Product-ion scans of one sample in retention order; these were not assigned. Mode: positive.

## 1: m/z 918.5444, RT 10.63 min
peak_mz | INTENSITY
:-: | :-:
782.565 | 100
146.980 | 84
599.496 | 53
783.573 | 44
723.493 | 44
724.491 | 27
226.954 | 21
158.963 | 19
577.519 | 19
784.559 | 16
600.488 | 13
147.986 | 11
783.496 | 11
725.498 | 10
784.516 | 9
164.991 | 8
294.935 | 7
601.494 | 7

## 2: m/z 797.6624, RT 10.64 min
peak_mz | INTENSITY
:-: | :-:
797.666 | 100
184.071 | 20
597.484 | 15
541.422 | 14
575.507 | 13
146.979 | 10
521.446 | 9
493.426 | 9
569.452 | 9
660.590 | 8
672.569 | 8
543.447 | 7
515.394 | 7
494.431 | 6
97.103 | 6
221.204 | 6
495.444 | 6
547.484 | 6

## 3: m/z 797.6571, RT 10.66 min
peak_mz | INTENSITY
:-: | :-:
797.653 | 100
184.067 | 15
146.978 | 13
519.445 | 12
575.507 | 10
493.426 | 10
541.418 | 9
597.486 | 8
672.584 | 8
247.247 | 7
109.096 | 7
496.437 | 7
548.437 | 6
547.458 | 6
542.425 | 6
625.521 | 6
95.073 | 6
265.259 | 6

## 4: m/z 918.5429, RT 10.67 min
peak_mz | INTENSITY
:-: | :-:
782.566 | 100
783.547 | 64
146.977 | 63
723.493 | 52
599.496 | 42
226.950 | 34
724.492 | 32
782.494 | 24
577.494 | 21
158.963 | 20
784.566 | 18
849.700 | 13
600.516 | 13
164.983 | 11
780.551 | 9
578.554 | 9
226.908 | 8
147.982 | 8

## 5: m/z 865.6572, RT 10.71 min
peak_mz | INTENSITY
:-: | :-:
797.662 | 100
798.660 | 44
799.632 | 14
570.458 | 7
495.448 | 6
597.477 | 6
517.434 | 6
575.509 | 6
216.919 | 5
782.527 | 5
135.003 | 5
496.435 | 5
517.392 | 4
543.442 | 4
146.969 | 4
519.390 | 4
547.472 | 4
519.438 | 4

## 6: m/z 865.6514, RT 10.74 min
peak_mz | INTENSITY
:-: | :-:
797.670 | 100
798.669 | 49
799.665 | 18
797.502 | 9
519.442 | 8
517.420 | 8
541.403 | 5
517.372 | 5
493.420 | 5
541.434 | 5
569.452 | 5
496.436 | 5
216.923 | 5
226.947 | 4
613.489 | 4
547.475 | 4
782.559 | 4
798.489 | 4

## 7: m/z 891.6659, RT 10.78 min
peak_mz | INTENSITY
:-: | :-:
823.679 | 100
824.678 | 56
226.949 | 13
825.700 | 13
825.639 | 11
146.978 | 11
158.958 | 11
756.564 | 10
519.435 | 9
543.421 | 9
623.509 | 8
541.429 | 8
823.517 | 8
601.506 | 7
824.560 | 7
823.284 | 7
319.226 | 7
757.550 | 6

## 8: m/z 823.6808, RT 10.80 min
peak_mz | INTENSITY
:-: | :-:
823.684 | 100
146.980 | 30
756.557 | 25
757.518 | 12
519.445 | 12
573.484 | 11
697.473 | 10
521.466 | 8
686.645 | 8
522.463 | 8
697.406 | 8
763.509 | 8
146.958 | 7
177.158 | 7
574.475 | 7
601.518 | 7
758.575 | 7
123.047 | 7

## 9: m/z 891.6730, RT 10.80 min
peak_mz | INTENSITY
:-: | :-:
823.678 | 100
824.678 | 58
823.594 | 27
825.686 | 19
756.547 | 18
541.430 | 13
521.451 | 12
226.950 | 11
697.494 | 11
146.979 | 10
519.433 | 9
543.427 | 8
624.502 | 7
623.501 | 6
551.505 | 6
577.521 | 5
235.181 | 5
826.678 | 5

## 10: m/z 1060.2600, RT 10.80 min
peak_mz | INTENSITY
:-: | :-:
1060.265 | 100
239.096 | 35
300.066 | 22
216.922 | 19
299.060 | 16
225.046 | 15
226.047 | 13
226.954 | 13
429.084 | 12
357.057 | 12
218.911 | 11
301.055 | 11
355.047 | 11
431.061 | 10
149.040 | 10
356.063 | 10
221.086 | 9
783.548 | 9

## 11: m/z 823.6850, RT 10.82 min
peak_mz | INTENSITY
:-: | :-:
756.552 | 100
146.981 | 96
541.419 | 53
521.453 | 46
686.646 | 42
551.504 | 35
697.473 | 35
519.440 | 31
543.435 | 30
573.470 | 29
601.532 | 25
544.440 | 24
757.541 | 22
571.467 | 22
623.474 | 18
820.619 | 18
623.517 | 18
121.072 | 18

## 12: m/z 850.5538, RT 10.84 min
peak_mz | INTENSITY
:-: | :-:
146.982 | 100
782.566 | 89
599.501 | 58
723.488 | 42
783.571 | 38
577.511 | 29
724.501 | 27
600.506 | 22
578.528 | 14
784.553 | 9
784.590 | 9
164.984 | 8
725.517 | 7
467.230 | 6
783.471 | 6
578.474 | 5
601.505 | 5
265.241 | 4

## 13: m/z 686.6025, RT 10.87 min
peak_mz | INTENSITY
:-: | :-:
686.604 | 100
619.563 | 3
616.531 | 3
616.563 | 3
683.430 | 2

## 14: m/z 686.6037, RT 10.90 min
peak_mz | INTENSITY
:-: | :-:
686.602 | 100
304.240 | 1

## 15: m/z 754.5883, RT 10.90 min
peak_mz | INTENSITY
:-: | :-:
686.603 | 100
687.604 | 39
146.977 | 16
688.611 | 14
184.069 | 8
551.495 | 6
687.489 | 5
573.485 | 5
686.462 | 5
697.474 | 5
574.488 | 4
689.617 | 3
688.533 | 3

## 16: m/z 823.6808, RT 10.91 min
peak_mz | INTENSITY
:-: | :-:
686.602 | 100
823.675 | 54
687.605 | 46
688.612 | 18
146.979 | 15
756.542 | 9
687.537 | 8
521.458 | 7
686.402 | 7
543.444 | 6
541.429 | 6
697.475 | 6
601.517 | 5
573.466 | 5
757.527 | 5
521.408 | 5
687.468 | 4
543.397 | 4

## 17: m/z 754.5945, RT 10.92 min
peak_mz | INTENSITY
:-: | :-:
686.604 | 100
687.606 | 44
146.982 | 18
688.613 | 14
686.492 | 8
573.471 | 5
184.069 | 4
688.551 | 4
551.505 | 4
551.478 | 3
708.581 | 3

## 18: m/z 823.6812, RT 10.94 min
peak_mz | INTENSITY
:-: | :-:
686.605 | 100
687.605 | 51
823.677 | 44
146.983 | 15
688.612 | 14
541.430 | 7
689.602 | 6
543.417 | 6
756.538 | 6
573.488 | 5
184.064 | 5
697.478 | 5
623.497 | 5
688.519 | 4
686.406 | 4
521.415 | 4
687.473 | 4
601.511 | 4

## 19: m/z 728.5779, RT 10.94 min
peak_mz | INTENSITY
:-: | :-:
660.588 | 100
661.587 | 45
662.599 | 13
184.073 | 6
663.591 | 4
683.564 | 4
344.262 | 3
686.444 | 3

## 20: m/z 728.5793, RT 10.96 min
peak_mz | INTENSITY
:-: | :-:
660.588 | 100
661.598 | 39
662.593 | 13
685.438 | 6
685.381 | 4
146.984 | 4

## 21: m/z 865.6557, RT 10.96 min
peak_mz | INTENSITY
:-: | :-:
797.666 | 100
798.667 | 66
226.952 | 56
158.963 | 53
660.597 | 21
799.673 | 20
797.553 | 19
495.437 | 13
661.585 | 12
798.582 | 10
319.225 | 10
597.482 | 9
799.619 | 8
226.907 | 6
184.070 | 6
521.463 | 6
263.231 | 5
517.461 | 5

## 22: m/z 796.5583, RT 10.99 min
peak_mz | INTENSITY
:-: | :-:
660.584 | 100
661.589 | 51
660.486 | 10
662.584 | 10
661.520 | 9
184.069 | 8
519.441 | 4
660.396 | 4
660.324 | 3
517.427 | 3
661.457 | 3

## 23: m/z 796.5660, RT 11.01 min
peak_mz | INTENSITY
:-: | :-:
660.588 | 100
661.587 | 44
662.598 | 14
661.496 | 8
660.430 | 7
184.071 | 5
146.978 | 4
657.578 | 4
519.435 | 3
656.588 | 3

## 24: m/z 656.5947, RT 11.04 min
peak_mz | INTENSITY
:-: | :-:
656.593 | 100
297.262 | 2

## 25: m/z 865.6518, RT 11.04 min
peak_mz | INTENSITY
:-: | :-:
797.661 | 100
158.963 | 77
226.952 | 72
798.658 | 45
660.572 | 22
797.583 | 14
319.220 | 11
662.565 | 9
226.910 | 9
569.460 | 8
799.663 | 8
782.556 | 7
211.204 | 7
661.601 | 7
796.504 | 7
551.492 | 7
798.543 | 7
321.250 | 6

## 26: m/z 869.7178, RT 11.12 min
peak_mz | INTENSITY
:-: | :-:
869.714 | 100
319.226 | 25
797.659 | 19
613.454 | 17
146.979 | 16
321.236 | 15
798.676 | 15
798.628 | 14
320.231 | 13
322.246 | 13
615.497 | 13
226.948 | 11
293.214 | 10
782.611 | 8
158.960 | 8
799.637 | 7
798.564 | 6
614.464 | 6

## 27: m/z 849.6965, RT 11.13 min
peak_mz | INTENSITY
:-: | :-:
782.567 | 100
146.980 | 74
723.489 | 55
599.497 | 50
783.575 | 47
849.700 | 30
724.499 | 26
577.516 | 24
600.506 | 22
723.422 | 17
784.566 | 16
578.515 | 12
599.400 | 8
601.498 | 7
725.493 | 7
164.990 | 6
570.417 | 5
569.441 | 5

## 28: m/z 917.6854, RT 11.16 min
peak_mz | INTENSITY
:-: | :-:
850.682 | 100
849.692 | 97
782.564 | 96
783.571 | 67
723.489 | 61
146.981 | 52
599.497 | 50
851.680 | 43
724.498 | 27
577.510 | 23
600.510 | 21
784.568 | 15
850.535 | 14
852.695 | 13
569.448 | 13
723.405 | 11
146.858 | 9
577.460 | 9

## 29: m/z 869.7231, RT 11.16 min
peak_mz | INTENSITY
:-: | :-:
869.723 | 100
319.226 | 30
797.660 | 13
158.954 | 11
613.460 | 11
798.654 | 11
322.243 | 10
321.243 | 9
320.225 | 9
798.615 | 8
614.460 | 7
615.517 | 7
587.471 | 6
799.672 | 6
797.578 | 6
757.544 | 6
597.482 | 6
279.172 | 5

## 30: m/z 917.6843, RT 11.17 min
peak_mz | INTENSITY
:-: | :-:
782.568 | 100
849.690 | 87
146.980 | 60
599.500 | 58
850.688 | 47
723.497 | 38
783.579 | 34
851.694 | 26
577.527 | 24
849.594 | 20
724.497 | 17
782.446 | 16
783.473 | 13
600.513 | 12
578.521 | 11
569.451 | 11
850.583 | 9
852.707 | 9

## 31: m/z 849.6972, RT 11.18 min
peak_mz | INTENSITY
:-: | :-:
146.980 | 100
782.566 | 98
599.498 | 49
783.571 | 46
723.497 | 42
849.694 | 30
577.524 | 25
724.503 | 21
600.499 | 17
784.571 | 15
782.446 | 12
164.991 | 9
569.458 | 8
723.367 | 6
785.569 | 6
783.475 | 5
547.472 | 5
467.246 | 4

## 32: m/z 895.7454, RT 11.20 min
peak_mz | INTENSITY
:-: | :-:
895.742 | 100
319.219 | 60
824.678 | 28
146.980 | 20
823.681 | 20
320.227 | 15
756.565 | 13
226.948 | 11
697.479 | 10
756.525 | 10
613.479 | 9
826.691 | 9
808.586 | 9
639.493 | 8
575.481 | 8
615.486 | 8
614.491 | 8
756.467 | 8

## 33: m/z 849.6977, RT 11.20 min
peak_mz | INTENSITY
:-: | :-:
146.980 | 100
782.568 | 99
723.491 | 63
783.570 | 62
599.499 | 49
849.702 | 39
577.510 | 24
600.502 | 21
724.493 | 20
784.568 | 13
164.993 | 10
569.463 | 8
467.261 | 8
723.354 | 7
783.487 | 7
600.448 | 7
265.258 | 7
578.507 | 7

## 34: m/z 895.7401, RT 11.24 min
peak_mz | INTENSITY
:-: | :-:
895.729 | 100
319.220 | 52
824.681 | 25
823.679 | 17
756.535 | 12
641.500 | 12
321.237 | 11
757.570 | 10
320.239 | 10
639.467 | 9
613.482 | 8
146.976 | 8
614.500 | 8
599.456 | 8
640.452 | 8
319.171 | 7
697.461 | 7
825.692 | 7

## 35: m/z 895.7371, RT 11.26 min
peak_mz | INTENSITY
:-: | :-:
895.741 | 100
319.222 | 25
824.679 | 20
146.978 | 15
825.682 | 12
823.646 | 10
320.219 | 8
613.474 | 7
639.476 | 7
641.499 | 7
824.583 | 6
757.553 | 5
573.475 | 5
832.590 | 4
279.234 | 4
321.233 | 4
615.514 | 4
543.432 | 4

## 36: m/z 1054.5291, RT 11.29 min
peak_mz | INTENSITY
:-: | :-:
226.950 | 100
782.567 | 84
158.963 | 46
783.569 | 38
239.100 | 29
355.067 | 24
299.053 | 20
784.563 | 18
359.026 | 13
849.711 | 12
850.693 | 12
599.486 | 11
723.480 | 11
373.070 | 10
356.060 | 10
724.477 | 9
146.977 | 9
226.912 | 9

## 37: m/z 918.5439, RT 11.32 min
peak_mz | INTENSITY
:-: | :-:
782.567 | 100
849.698 | 62
146.980 | 59
850.692 | 45
599.502 | 40
723.495 | 38
783.570 | 36
724.499 | 18
600.517 | 18
577.521 | 15
851.677 | 11
784.560 | 8
621.481 | 8
725.455 | 7
723.344 | 6
725.509 | 6
850.588 | 6
852.689 | 6

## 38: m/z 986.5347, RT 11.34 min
peak_mz | INTENSITY
:-: | :-:
782.568 | 100
849.702 | 55
783.573 | 50
850.702 | 38
723.504 | 29
599.515 | 21
851.700 | 19
600.513 | 16
146.975 | 16
577.516 | 14
569.457 | 12
724.475 | 10
784.581 | 10
850.527 | 9
724.527 | 8
782.337 | 8
164.992 | 8
784.547 | 8

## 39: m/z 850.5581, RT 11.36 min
peak_mz | INTENSITY
:-: | :-:
782.570 | 100
146.981 | 87
599.504 | 58
723.504 | 55
783.577 | 49
577.518 | 27
600.505 | 23
724.501 | 20
578.526 | 11
164.993 | 11
784.570 | 8
467.250 | 5
569.441 | 4
579.523 | 4
265.255 | 4
721.493 | 3
147.988 | 3
780.557 | 3

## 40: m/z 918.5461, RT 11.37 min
peak_mz | INTENSITY
:-: | :-:
782.570 | 100
146.980 | 76
849.702 | 63
723.498 | 50
783.582 | 49
599.507 | 41
850.699 | 26
724.500 | 26
851.705 | 17
577.511 | 15
850.601 | 15
600.503 | 14
783.466 | 13
784.589 | 10
578.519 | 8
852.701 | 8
601.511 | 7
639.503 | 7

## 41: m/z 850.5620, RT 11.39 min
peak_mz | INTENSITY
:-: | :-:
146.981 | 100
782.570 | 92
783.574 | 53
599.498 | 51
723.494 | 46
577.518 | 22
724.500 | 21
600.511 | 16
578.524 | 9
784.570 | 9
601.506 | 8
467.261 | 8
725.510 | 6
164.994 | 5
782.408 | 4
782.357 | 4
724.394 | 3
121.094 | 3

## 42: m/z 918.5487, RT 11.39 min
peak_mz | INTENSITY
:-: | :-:
782.570 | 100
146.982 | 73
783.579 | 63
723.497 | 59
849.700 | 45
850.709 | 33
599.496 | 33
600.507 | 24
851.692 | 21
724.496 | 18
577.527 | 16
784.537 | 10
782.410 | 9
784.595 | 9
599.420 | 8
578.532 | 7
601.502 | 6
570.456 | 6

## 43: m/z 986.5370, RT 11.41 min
peak_mz | INTENSITY
:-: | :-:
782.569 | 100
783.571 | 41
146.981 | 34
723.495 | 29
849.698 | 21
850.692 | 18
599.485 | 14
850.553 | 14
724.491 | 9
784.568 | 9
600.517 | 7
567.438 | 7
725.514 | 6
849.561 | 6
851.706 | 6
577.485 | 6
146.958 | 5
134.999 | 5

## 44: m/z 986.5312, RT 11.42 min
peak_mz | INTENSITY
:-: | :-:
782.558 | 100
783.568 | 65
849.690 | 52
723.496 | 34
146.981 | 29
850.706 | 21
599.489 | 15
226.950 | 12
724.492 | 12
784.577 | 11
784.541 | 10
783.473 | 9
600.505 | 9
851.699 | 8
849.545 | 7
780.553 | 7
135.003 | 6
725.493 | 6

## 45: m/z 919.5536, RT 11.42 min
peak_mz | INTENSITY
:-: | :-:
782.568 | 100
146.981 | 84
783.574 | 56
849.686 | 53
599.499 | 51
723.494 | 46
724.495 | 35
850.691 | 30
600.499 | 17
851.705 | 16
578.522 | 14
784.577 | 13
577.514 | 12
723.401 | 12
850.585 | 7
600.457 | 6
725.525 | 6
639.492 | 6

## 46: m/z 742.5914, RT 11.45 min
peak_mz | INTENSITY
:-: | :-:
674.608 | 100
675.610 | 60
676.609 | 15
671.622 | 7
671.548 | 4
184.069 | 4
696.585 | 3

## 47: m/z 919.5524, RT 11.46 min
peak_mz | INTENSITY
:-: | :-:
782.564 | 100
146.977 | 56
783.567 | 43
849.694 | 39
723.496 | 34
599.495 | 31
850.701 | 25
577.515 | 18
782.482 | 17
724.496 | 16
600.499 | 15
849.594 | 11
784.573 | 10
851.661 | 10
851.704 | 8
319.222 | 7
782.366 | 7
226.946 | 7

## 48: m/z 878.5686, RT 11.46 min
peak_mz | INTENSITY
:-: | :-:
226.951 | 100
158.964 | 82
674.598 | 24
146.978 | 23
809.589 | 22
876.728 | 19
808.581 | 16
625.518 | 12
810.599 | 11
675.604 | 11
675.571 | 10
603.521 | 10
751.515 | 9
626.530 | 9
875.624 | 8
749.523 | 8
750.496 | 8
810.473 | 8

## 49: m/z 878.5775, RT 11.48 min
peak_mz | INTENSITY
:-: | :-:
226.953 | 100
158.964 | 96
674.605 | 46
808.590 | 31
146.982 | 28
876.711 | 25
675.613 | 23
158.929 | 20
626.510 | 17
810.614 | 14
749.496 | 14
227.953 | 13
809.579 | 13
809.481 | 13
625.528 | 13
750.483 | 12
228.952 | 12
749.445 | 10

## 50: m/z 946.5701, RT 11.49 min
peak_mz | INTENSITY
:-: | :-:
226.951 | 100
158.964 | 34
875.691 | 23
294.937 | 17
674.608 | 13
749.508 | 12
876.718 | 11
876.679 | 9
808.583 | 8
671.602 | 7
809.584 | 7
877.729 | 6
675.593 | 5
750.499 | 5
672.634 | 5
877.678 | 4
670.617 | 4
809.516 | 4

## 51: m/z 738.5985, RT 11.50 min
peak_mz | INTENSITY
:-: | :-:
670.612 | 100
671.615 | 53
674.601 | 40
184.073 | 12
672.609 | 11
670.469 | 4
675.610 | 3
674.486 | 3
673.636 | 3

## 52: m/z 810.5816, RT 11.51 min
peak_mz | INTENSITY
:-: | :-:
674.606 | 100
675.602 | 46
146.979 | 38
670.611 | 28
184.074 | 22
672.622 | 18
671.618 | 18
625.521 | 17
749.503 | 12
808.599 | 12
603.531 | 12
676.622 | 10
808.555 | 9
750.490 | 9
626.511 | 9
672.567 | 8
674.497 | 8
676.575 | 7

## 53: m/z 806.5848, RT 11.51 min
peak_mz | INTENSITY
:-: | :-:
670.612 | 100
671.616 | 52
146.982 | 38
674.602 | 33
625.517 | 17
603.524 | 10
749.520 | 9
672.611 | 8
675.608 | 5
750.499 | 5
670.448 | 5
184.069 | 4
626.522 | 4
149.128 | 3
623.490 | 3

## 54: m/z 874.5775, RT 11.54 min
peak_mz | INTENSITY
:-: | :-:
226.951 | 100
158.960 | 91
670.609 | 41
808.571 | 27
146.980 | 24
870.728 | 14
671.613 | 14
749.473 | 13
625.515 | 13
749.514 | 13
674.605 | 10
671.578 | 9
672.610 | 9
809.589 | 9
670.530 | 8
626.519 | 8
219.004 | 7
871.752 | 7

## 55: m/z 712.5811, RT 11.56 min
peak_mz | INTENSITY
:-: | :-:
644.596 | 100
645.594 | 50
646.602 | 11
644.472 | 9

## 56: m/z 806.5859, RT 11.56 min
peak_mz | INTENSITY
:-: | :-:
670.609 | 100
671.611 | 43
146.980 | 38
674.603 | 28
625.515 | 21
749.513 | 14
672.617 | 11
603.529 | 10
626.519 | 9
750.521 | 5
623.497 | 5
675.595 | 5
626.485 | 4
750.468 | 4
670.422 | 4
751.532 | 3

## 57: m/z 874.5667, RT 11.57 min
peak_mz | INTENSITY
:-: | :-:
226.950 | 100
158.963 | 87
146.981 | 31
808.585 | 25
670.592 | 19
625.522 | 15
749.523 | 15
671.616 | 14
871.707 | 13
750.497 | 11
809.517 | 11
870.729 | 11
225.110 | 10
626.518 | 9
674.609 | 9
751.496 | 8
158.930 | 8
670.492 | 7

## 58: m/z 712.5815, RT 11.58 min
peak_mz | INTENSITY
:-: | :-:
644.594 | 100
645.596 | 43
646.601 | 11
644.492 | 9

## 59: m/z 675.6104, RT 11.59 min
peak_mz | INTENSITY
:-: | :-:
675.606 | 100
672.611 | 91
673.616 | 37
671.586 | 16
673.571 | 14
672.713 | 8
673.456 | 8

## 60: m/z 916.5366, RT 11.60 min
peak_mz | INTENSITY
:-: | :-:
226.950 | 100
146.980 | 49
782.558 | 49
158.962 | 37
723.499 | 30
599.506 | 24
849.695 | 22
783.568 | 22
850.691 | 16
294.936 | 13
644.584 | 10
577.494 | 8
600.503 | 8
913.228 | 8
724.508 | 7
783.478 | 6
912.245 | 6
913.185 | 6

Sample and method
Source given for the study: animalia
Instrument: maXis
Preparation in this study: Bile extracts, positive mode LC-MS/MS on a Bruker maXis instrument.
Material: bile
Method: positive mode LC-MS/MS, maXis
Dataset: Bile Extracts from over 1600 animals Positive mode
